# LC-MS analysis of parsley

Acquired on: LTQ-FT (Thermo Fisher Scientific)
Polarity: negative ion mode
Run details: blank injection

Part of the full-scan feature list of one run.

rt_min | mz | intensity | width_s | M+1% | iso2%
98.08 | 593.5519 | 8.3e2 | 22 | - | -
98.12 | 526.2435 | 3.9e3 | 20 | - | -
98.12 | 613.9311 | 3.9e3 | 31 | - | -
98.12 | 299.2598 | 1.3e3 | 22 | - | -
98.21 | 613.9429 | 3.7e3 | 17 | - | -
98.21 | 480.4771 | 3.5e3 | 17 | - | -
98.21 | 552.5467 | 2.7e3 | 20 | - | -
98.21 | 409.2962 | 2.5e3 | 22 | - | -
98.21 | 442.0393 | 2.2e3 | 25 | - | -
98.21 | 485.2830 | 1.5e3 | 179 | - | -
98.21 | 502.3168 | 1.4e3 | 14 | - | -
98.21 | 521.0956 | 9.7e2 | 56 | - | -
98.21 | 563.5438 | 9.2e2 | 48 | - | -
98.26 | 468.2359 | 1.1e3 | 36 | - | -
98.31 | 516.7293 | 8.6e2 | 11 | - | -
98.36 | 811.4732 | 1.4e3 | 144 | - | -
98.36 | 425.0211 | 1.2e3 | 31 | - | -
98.36 | 625.4325 | 8.1e2 | 37 | - | -
98.40 | 613.9158 | 4.2e3 | 31 | - | -
98.40 | 736.6961 | 4.1e3 | 61 | - | -
98.40 | 480.4585 | 3.9e3 | 14 | - | -
98.40 | 552.5250 | 3.2e3 | 25 | - | -
98.40 | 442.0222 | 2.2e3 | 39 | - | -
98.40 | 381.0531 | 2.0e3 | 34 | - | -
98.40 | 409.2784 | 2.0e3 | 25 | - | -
98.40 | 502.2973 | 1.7e3 | 34 | - | -
98.40 | 1033.8404 | 1.6e3 | 162 | - | -
98.40 | 480.8163 | 8.4e2 | 101 | - | -
98.40 | 430.2167 | 8.2e2 | 20 | - | -
98.45 | 1105.0005 | 2.8e3 | 22 | - | -
98.45 | 442.0094 | 1.8e3 | 22 | - | -
98.45 | 920.8412 | 1.7e3 | 22 | - | -
98.45 | 655.4789 | 9.6e2 | 39 | - | -
98.45 | 499.3645 | 9.2e2 | 70 | - | -
98.45 | 353.2702 | 8.7e2 | 28 | - | -
98.50 | 613.9030 | 4.3e3 | 25 | - | -
98.50 | 480.4484 | 4.2e3 | 31 | - | -
98.50 | 784.4477 | 4.0e3 | 14 | 35 | -
98.50 | 442.0145 | 2.8e3 | 25 | - | -
98.50 | 524.1934 | 2.4e3 | 17 | - | -
98.50 | 356.4653 | 2.3e3 | 31 | - | -
98.50 | 789.2967 | 2.2e3 | 20 | - | -
98.50 | 480.4417 | 1.6e3 | 20 | - | -
98.50 | 837.4807 | 1.1e3 | 17 | - | -
98.50 | 334.8555 | 9.7e2 | 17 | - | -
98.50 | 465.4319 | 8.6e2 | 45 | - | -
98.54 | 526.2084 | 3.8e3 | 34 | - | -
98.54 | 409.2735 | 2.2e3 | 25 | - | -
98.54 | 1004.5730 | 1.8e3 | 42 | - | -
98.54 | 844.0939 | 9.9e2 | 42 | - | -
98.54 | 483.3335 | 9.4e2 | 84 | - | -
98.54 | 412.2110 | 9.2e2 | 62 | - | -
98.59 | 1381.2651 | 2.9e3 | 45 | - | -
98.59 | 1354.0134 | 1.6e3 | 34 | - | -
98.64 | 394.6572 | 1.3e3 | 22 | - | -
98.64 | 525.4164 | 9.6e2 | 86 | - | -
98.68 | 442.0245 | 2.9e3 | 69 | - | -
98.68 | 356.4743 | 2.1e3 | 25 | - | -
98.68 | 334.8699 | 1.8e3 | 28 | - | -
98.68 | 920.8627 | 1.8e3 | 61 | - | -
98.68 | 356.4791 | 1.1e3 | 19 | - | -
98.68 | 515.8676 | 1.0e3 | 53 | - | -
98.68 | 641.4278 | 9.1e2 | 99 | - | -
98.68 | 581.6269 | 8.6e2 | 19 | - | -
98.68 | 551.3964 | 8.6e2 | 11 | - | -
98.73 | 613.8867 | 3.8e3 | 28 | - | -
98.73 | 480.4363 | 3.2e3 | 19 | - | -
98.73 | 552.5025 | 3.2e3 | 19 | - | -
98.73 | 1348.9348 | 1.6e3 | 28 | - | -
98.73 | 732.4525 | 1.0e3 | 42 | - | -
98.73 | 277.1449 | 7.9e2 | 31 | - | -
98.77 | 690.6166 | 3.9e3 | 14 | - | -
98.77 | 539.3600 | 1.3e3 | 17 | - | -
98.77 | 990.8363 | 1.1e3 | 53 | - | -
98.77 | 273.1347 | 9.3e2 | 53 | - | -
98.77 | 422.7978 | 8.4e2 | 31 | - | -
98.82 | 381.0576 | 2.2e3 | 36 | - | -
98.82 | 271.2281 | 2.1e3 | 36 | - | -
98.82 | 525.3803 | 1.8e3 | 81 | - | -
98.82 | 451.3434 | 1.7e3 | 53 | - | -
98.82 | 681.4497 | 1.0e3 | 45 | - | -
98.82 | 752.5737 | 9.7e2 | 20 | - | -
98.82 | 581.6378 | 9.5e2 | 22 | - | -
98.82 | 345.1560 | 8.6e2 | 28 | - | -
98.82 | 526.2429 | 8.4e2 | 25 | - | -
98.87 | 468.2344 | 1.1e3 | 39 | - | -
98.87 | 812.9565 | 9.6e2 | 70 | - | -
98.87 | 623.4528 | 9.1e2 | 20 | - | -
98.87 | 762.9591 | 8.4e2 | 33 | - | -
98.92 | 297.2075 | 1.3e3 | 14 | - | -
98.92 | 579.3031 | 1.0e3 | 78 | - | -
98.92 | 409.3330 | 1.0e3 | 45 | - | -
98.92 | 743.4654 | 9.2e2 | 20 | - | -
98.92 | 753.5642 | 9.0e2 | 28 | - | -
98.92 | 1034.8419 | 8.7e2 | 20 | - | -
98.92 | 373.1871 | 8.4e2 | 61 | - | -
98.96 | 408.2690 | 2.1e3 | 53 | - | -
98.96 | 545.2097 | 1.2e3 | 87 | - | -
98.96 | 958.9563 | 9.7e2 | 145 | - | -
98.96 | 353.2701 | 9.1e2 | 19 | - | -
98.96 | 609.4376 | 8.4e2 | 22 | - | -
98.96 | 1144.9288 | 8.1e2 | 45 | - | -
99.01 | 394.6664 | 1.4e3 | 39 | - | -
99.01 | 396.3205 | 1.2e3 | 17 | - | -
99.01 | 641.4643 | 1.1e3 | 39 | - | -
99.01 | 667.4425 | 8.3e2 | 20 | - | -
99.01 | 611.4536 | 8.1e2 | 22 | - | -
99.06 | 495.4423 | 1.3e3 | 108 | - | -
99.06 | 341.2702 | 1.2e3 | 72 | - | -
99.06 | 431.2292 | 9.6e2 | 17 | - | -
99.10 | 526.1854 | 2.7e3 | 19 | - | -
99.10 | 559.8909 | 1.2e3 | 118 | - | -
99.10 | 510.4953 | 8.6e2 | 53 | - | -
99.15 | 524.1936 | 3.3e3 | 19 | - | -
99.15 | 552.5196 | 3.1e3 | 22 | - | -
99.15 | 850.0147 | 2.8e3 | 31 | - | -
99.15 | 356.4641 | 2.1e3 | 19 | - | -
99.15 | 920.8469 | 2.0e3 | 31 | - | -
99.15 | 833.5194 | 1.9e3 | 16 | - | -
99.15 | 408.2687 | 1.8e3 | 11 | - | -
99.15 | 602.1708 | 1.7e3 | 33 | - | -
99.15 | 542.2041 | 1.1e3 | 14 | - | -
99.15 | 1008.9524 | 1.1e3 | 129 | - | -
99.15 | 837.2213 | 1.1e3 | 89 | - | -
99.15 | 448.5430 | 1.0e3 | 203 | - | -
99.15 | 425.0184 | 9.8e2 | 16 | - | -
99.15 | 657.4563 | 9.1e2 | 25 | - | -
99.19 | 1374.0914 | 3.3e3 | 14 | - | -
99.19 | 1070.7854 | 2.8e3 | 14 | - | -
99.19 | 570.1988 | 1.7e3 | 14 | - | -
99.19 | 315.7326 | 1.5e3 | 67 | - | -
99.19 | 818.4874 | 1.1e3 | 22 | - | -
99.19 | 559.4569 | 8.8e2 | 58 | - | -
99.19 | 412.2109 | 8.1e2 | 14 | - | -
99.24 | 502.2894 | 1.8e3 | 36 | - | -
99.24 | 751.7764 | 1.5e3 | 47 | - | -
99.24 | 960.9708 | 1.3e3 | 70 | - | -
99.24 | 749.4309 | 1.3e3 | 30 | - | -
99.24 | 517.2272 | 1.2e3 | 16 | - | -
99.24 | 394.6586 | 1.1e3 | 28 | - | -
99.24 | 844.0922 | 1.1e3 | 39 | - | -
99.24 | 516.2364 | 1.0e3 | 132 | - | -
99.24 | 484.3732 | 1.0e3 | 28 | - | -
99.24 | 489.2708 | 8.3e2 | 47 | - | -
99.28 | 552.5047 | 3.0e3 | 16 | - | -
99.28 | 409.2614 | 2.9e3 | 30 | - | -
99.28 | 326.2704 | 1.6e3 | 22 | - | -
99.28 | 539.2715 | 1.2e3 | 98 | - | -
99.28 | 220.7847 | 9.9e2 | 30 | - | -
99.33 | 480.4391 | 3.9e3 | 17 | - | -
99.33 | 356.4585 | 2.0e3 | 94 | - | -
99.33 | 502.2743 | 1.9e3 | 58 | - | -
99.33 | 521.2602 | 1.3e3 | 49 | - | -
99.33 | 394.6532 | 1.2e3 | 69 | - | -
99.33 | 957.1413 | 1.1e3 | 36 | - | -
99.33 | 567.3906 | 1.1e3 | 19 | - | -
99.33 | 581.5159 | 1.0e3 | 72 | - | -
99.33 | 465.4320 | 9.5e2 | 19 | - | -
99.37 | 480.4649 | 3.6e3 | 17 | - | -
99.37 | 334.8703 | 2.2e3 | 17 | - | -
99.37 | 356.4757 | 2.0e3 | 25 | - | -
99.37 | 285.2076 | 1.1e3 | 64 | - | -
99.37 | 641.4277 | 1.0e3 | 44 | - | -
99.37 | 713.4852 | 8.6e2 | 28 | - | -
99.42 | 409.2865 | 2.0e3 | 22 | - | -
99.42 | 581.6244 | 1.9e3 | 25 | - | -
99.42 | 650.0498 | 1.7e3 | 19 | - | -
99.42 | 381.0593 | 1.7e3 | 36 | - | -
99.42 | 480.4705 | 1.5e3 | 25 | - | -
99.42 | 442.0361 | 1.2e3 | 25 | - | -
99.42 | 706.4533 | 1.0e3 | 25 | - | -
99.42 | 609.5413 | 9.1e2 | 28 | - | -
99.42 | 337.1331 | 8.4e2 | 39 | - | -
99.42 | 613.4329 | 8.1e2 | 33 | - | -
99.47 | 850.0007 | 2.8e3 | 30 | - | -
99.47 | 327.2546 | 1.1e3 | 30 | - | -
99.47 | 597.4012 | 1.1e3 | 97 | - | -
99.47 | 637.5419 | 9.4e2 | 72 | - | -
99.51 | 409.2707 | 2.6e3 | 52 | - | -
99.51 | 545.2098 | 9.7e2 | 30 | - | -
99.51 | 394.6466 | 9.6e2 | 33 | - | -
99.56 | 736.6922 | 3.9e3 | 19 | - | -
99.56 | 409.2816 | 2.3e3 | 22 | - | -
99.56 | 356.4697 | 2.3e3 | 19 | - | -
99.56 | 1343.9032 | 2.0e3 | 44 | - | -
99.56 | 1348.9357 | 1.8e3 | 38 | - | -
99.56 | 413.2182 | 9.9e2 | 25 | - | -
99.56 | 782.5011 | 9.4e2 | 27 | - | -
99.56 | 480.1754 | 9.3e2 | 80 | - | -
99.60 | 1381.2266 | 3.4e3 | 25 | - | -
99.60 | 789.2954 | 2.2e3 | 25 | - | -
99.60 | 425.0110 | 1.4e3 | 63 | - | -
99.60 | 469.2298 | 9.9e2 | 36 | - | -
99.60 | 520.8419 | 9.8e2 | 25 | - | -
99.60 | 520.0900 | 9.3e2 | 14 | - | -
99.60 | 453.3225 | 8.7e2 | 30 | - | -
99.65 | 581.5637 | 4.2e3 | 16 | - | -
99.65 | 526.1770 | 3.8e3 | 14 | - | -
99.65 | 408.2689 | 2.7e3 | 36 | - | -
99.65 | 464.2772 | 1.2e3 | 27 | - | -
